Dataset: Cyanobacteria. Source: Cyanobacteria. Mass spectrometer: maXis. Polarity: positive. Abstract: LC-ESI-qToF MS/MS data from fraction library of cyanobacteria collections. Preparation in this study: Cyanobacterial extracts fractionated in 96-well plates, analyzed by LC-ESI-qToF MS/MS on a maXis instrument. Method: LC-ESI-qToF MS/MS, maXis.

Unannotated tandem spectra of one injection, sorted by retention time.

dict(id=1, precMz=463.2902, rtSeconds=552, moz=[463.289,461.783,461.189,445.374,441.821,433.232,431.267,423.225,401.164,399.857,369.949,366.127,325.137,288.908,265.966,238.041,175.149], abundance=[100,32,31,37,45,36,48,23,32,33,37,32,30,38,31,33,36])

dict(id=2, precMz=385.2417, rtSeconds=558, moz=[383.251,383.222,382.437,371.229,367.380,342.141,341.206,328.305,327.261,324.314,315.105,310.111,273.059,259.966,244.965,184.884,148.002], abundance=[53,57,53,100,58,55,49,59,43,49,59,59,64,54,49,53,53])

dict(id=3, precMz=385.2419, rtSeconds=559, moz=[383.324,383.298,383.220,383.147,382.436,382.272,369.037,367.338,342.210,328.871,320.872,315.228,312.144,287.122,283.175,283.118,280.032,271.148,218.075,195.124,189.083,184.889], abundance=[97,58,52,47,100,52,52,46,47,58,53,45,60,55,52,47,53,47,58,51,44,46])

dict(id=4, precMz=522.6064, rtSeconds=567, moz=[520.416,520.290,519.362,495.678,485.794,480.029,478.931,454.328,439.276,399.387,399.169,397.750,388.855,365.088,330.853,288.908,271.985,241.084,234.885,226.947,187.080,149.133], abundance=[71,59,75,62,78,59,60,78,60,67,59,64,100,59,88,64,59,62,58,68,63,73])

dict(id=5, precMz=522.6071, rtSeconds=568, moz=[520.567,520.289,519.318,503.314,486.285,485.289,480.203,455.295,452.429,442.288,298.158,284.211,277.215,270.313,265.969,253.885,241.025,204.122,184.892,173.947,146.122,97.098], abundance=[75,36,46,59,44,41,35,39,35,37,45,35,36,100,46,35,40,50,44,39,39,38])

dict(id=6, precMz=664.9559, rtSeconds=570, moz=[663.429,662.442,661.957,639.393,603.393,600.853,597.857,512.807,498.898,459.176,437.754,428.847,405.211,362.924,339.876,322.732,307.188,288.931,258.162,226.944,210.108,109.969], abundance=[51,82,42,36,39,40,36,39,44,38,47,36,37,100,44,49,36,42,36,69,44,35])

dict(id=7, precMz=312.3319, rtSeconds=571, moz=[310.309,310.122,272.875,272.293,272.044,253.904,246.116,243.109,242.284,231.130,191.177,174.097,172.112,164.149,159.098,141.165,137.947,123.120], abundance=[77,85,89,89,75,77,85,83,81,100,75,96,92,91,83,72,70,74])

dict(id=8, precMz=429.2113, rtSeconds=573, moz=[427.402,427.328,426.255,415.253,356.379,320.302,320.196,317.176,304.915,262.924,227.951,226.952,220.098,219.106,218.102,210.094,172.115,158.962,133.088,116.051,90.977,73.877], abundance=[9,11,7,9,7,6,8,7,6,8,7,77,21,28,100,7,10,8,8,13,6,7])

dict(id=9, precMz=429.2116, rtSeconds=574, moz=[427.318,427.260,427.229,426.189,415.257,407.916,393.281,387.238,385.228,351.301,323.183,318.870,311.209,291.892,256.081,226.950,220.090,219.105,218.100,172.115,158.964,90.994], abundance=[11,13,17,12,20,10,9,9,10,13,9,9,14,13,9,100,18,12,55,19,18,12])

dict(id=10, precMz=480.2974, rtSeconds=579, moz=[478.669,477.271,474.298,464.819,463.356,447.809,441.311,441.283,435.937,421.322,403.318,379.270,333.737,302.130,270.143,248.212,247.216,245.807,228.887,217.080,140.146,123.060], abundance=[52,51,65,51,56,74,54,57,59,53,54,64,70,70,65,65,64,64,53,69,58,100])

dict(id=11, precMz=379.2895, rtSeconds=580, moz=[377.231,377.183,377.148,332.814,319.263,299.287,256.263,255.264,249.107,245.109,243.934,240.973,226.950,195.125,175.954,158.967,135.084,134.999,123.114,121.101,116.052,107.967], abundance=[46,67,41,40,41,40,57,44,49,42,46,58,56,49,45,100,43,39,43,40,45,40])

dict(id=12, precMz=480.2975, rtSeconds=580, moz=[478.226,477.203,477.156,471.814,465.249,408.749,379.267,364.206,349.239,335.857,321.343,309.884,301.208,287.084,282.317,265.966,217.104,165.084], abundance=[79,62,60,71,90,67,65,60,72,74,60,100,74,64,93,71,76,65])
